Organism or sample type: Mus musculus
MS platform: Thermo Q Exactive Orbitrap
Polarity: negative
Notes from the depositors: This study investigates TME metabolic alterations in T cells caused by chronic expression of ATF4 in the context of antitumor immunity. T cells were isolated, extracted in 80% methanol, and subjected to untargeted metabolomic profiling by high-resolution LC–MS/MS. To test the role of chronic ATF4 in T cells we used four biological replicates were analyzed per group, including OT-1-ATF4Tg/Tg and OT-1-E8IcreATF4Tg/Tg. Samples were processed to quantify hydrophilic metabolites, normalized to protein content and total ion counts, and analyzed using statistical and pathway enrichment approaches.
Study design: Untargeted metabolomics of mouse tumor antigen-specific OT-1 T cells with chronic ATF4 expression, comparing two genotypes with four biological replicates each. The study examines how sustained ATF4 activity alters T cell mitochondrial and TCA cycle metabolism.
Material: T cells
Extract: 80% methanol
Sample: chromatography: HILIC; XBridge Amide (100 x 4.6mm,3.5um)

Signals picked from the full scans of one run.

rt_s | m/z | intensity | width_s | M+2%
469 | 127.9960 | 3.5e5 | 14 | -
469 | 197.8079 | 1.9e5 | 10 | -
469 | 127.0764 | 1.6e5 | 7 | -
469 | 149.0455 | 1.3e5 | 10 | -
469 | 269.2120 | 9.1e4 | 56 | -
469 | 128.0464 | 7.0e4 | 19 | -
469 | 215.0562 | 5.8e4 | 10 | -
469 | 103.0229 | 5.8e4 | 52 | -
469 | 189.0768 | 5.5e4 | 14 | -
469 | 136.0073 | 5.2e4 | 59 | -
469 | 217.1082 | 4.8e4 | 10 | -
469 | 203.0924 | 4.4e4 | 7 | -
469 | 182.0572 | 3.9e4 | 46 | -
469 | 179.0825 | 3.6e4 | 56 | -
469 | 129.0149 | 2.9e4 | 47 | -
469 | 213.0172 | 2.3e4 | 15 | -
470 | 185.0567 | 4.8e4 | 36 | -
470 | 255.1349 | 4.3e4 | 68 | -
470 | 173.1182 | 2.9e4 | 68 | -
472 | 256.0592 | 1.1e5 | 22 | -
472 | 189.0349 | 7.1e4 | 15 | -
472 | 128.9017 | 4.2e4 | 54 | -
472 | 152.0646 | 3.6e4 | 46 | -
472 | 184.0203 | 3.5e4 | 52 | -
472 | 123.9021 | 2.7e4 | 22 | -
474 | 88.9372 | 4.1e5 | 24 | -
474 | 129.9329 | 1.9e5 | 29 | -
474 | 187.0379 | 1.6e5 | 12 | -
474 | 115.9414 | 6.0e4 | 29 | -
474 | 280.1036 | 5.8e4 | 20 | -
474 | 129.0593 | 5.6e4 | 10 | -
474 | 349.1254 | 5.4e4 | 12 | -
474 | 202.1085 | 4.7e4 | 17 | -
474 | 258.0562 | 3.9e4 | 17 | -
475 | 167.0479 | 6.2e4 | 20 | -
475 | 128.0528 | 5.5e4 | 39 | -
477 | 120.0383 | 4.1e5 | 99 | -
477 | 211.0821 | 5.8e4 | 17 | -
477 | 198.1499 | 4.1e4 | 17 | -
477 | 157.0699 | 3.1e4 | 13 | -
477 | 295.1398 | 2.8e4 | 32 | -
477 | 85.0661 | 2.4e4 | 12 | -
479 | 130.1265 | 1.5e5 | 51 | -
479 | 159.0298 | 6.9e4 | 29 | -
479 | 156.9975 | 6.3e4 | 30 | -
479 | 156.0014 | 4.6e4 | 73 | -
479 | 125.0243 | 3.9e4 | 46 | -
479 | 123.0340 | 3.4e4 | 51 | -
479 | 146.1016 | 3.0e4 | 17 | -
479 | 189.0669 | 2.4e4 | 29 | -
479 | 121.0653 | 2.3e4 | 17 | -
480 | 130.0826 | 3.7e5 | 30 | -
480 | 116.0676 | 1.0e5 | 34 | -
480 | 90.0307 | 6.0e4 | 22 | -
480 | 200.1403 | 5.8e4 | 69 | -
480 | 129.0742 | 3.0e4 | 15 | -
480 | 203.0672 | 2.9e4 | 8 | -
480 | 176.0465 | 2.8e4 | 12 | -
480 | 129.7770 | 2.6e4 | 12 | -
482 | 112.9856 | 3.5e5 | 220 | -
482 | 143.0713 | 1.0e5 | 291 | -
482 | 129.0507 | 6.0e4 | 22 | -
482 | 88.8489 | 5.1e4 | 17 | -
482 | 76.0122 | 4.5e4 | 20 | -
482 | 311.0241 | 4.2e4 | 30 | -
482 | 89.2013 | 4.1e4 | 13 | -
482 | 131.0662 | 3.8e4 | 7 | -
482 | 166.9838 | 3.0e4 | 18 | -
484 | 119.0312 | 6.0e4 | 15 | -
484 | 99.0450 | 5.3e4 | 61 | -
484 | 116.1052 | 4.9e4 | 54 | -
484 | 121.0249 | 4.4e4 | 42 | -
484 | 171.1390 | 3.8e4 | 20 | -
485 | 131.0926 | 7.6e4 | 17 | -
485 | 129.0603 | 7.1e4 | 35 | -
485 | 78.9861 | 3.7e4 | 47 | -
485 | 132.0666 | 2.9e4 | 17 | -
485 | 223.1085 | 2.5e4 | 35 | -
487 | 132.8679 | 3.0e4 | 25 | -
487 | 60.0198 | 2.8e4 | 35 | -
487 | 319.0946 | 2.3e4 | 13 | -
489 | 130.1034 | 7.0e4 | 41 | -
489 | 200.1291 | 3.8e4 | 54 | -
489 | 126.9361 | 3.5e4 | 30 | -
489 | 154.0145 | 2.3e4 | 15 | -
491 | 308.0985 | 3.3e5 | 12 | -
491 | 257.0778 | 4.5e4 | 7 | -
491 | 162.0309 | 4.3e4 | 68 | -
491 | 123.0087 | 3.8e4 | 106 | -
491 | 148.9800 | 2.7e4 | 12 | -
491 | 187.9909 | 2.6e4 | 7 | -
492 | 127.9969 | 1.3e5 | 20 | -
492 | 156.9975 | 5.1e4 | 9 | -
492 | 195.0774 | 4.0e4 | 71 | -
492 | 140.9721 | 2.5e4 | 22 | -
494 | 130.0823 | 3.7e5 | 37 | -
494 | 287.0520 | 1.2e5 | 10 | -
494 | 176.0927 | 7.7e4 | 24 | -
494 | 159.1026 | 6.4e4 | 15 | -
494 | 173.0568 | 4.0e4 | 29 | -
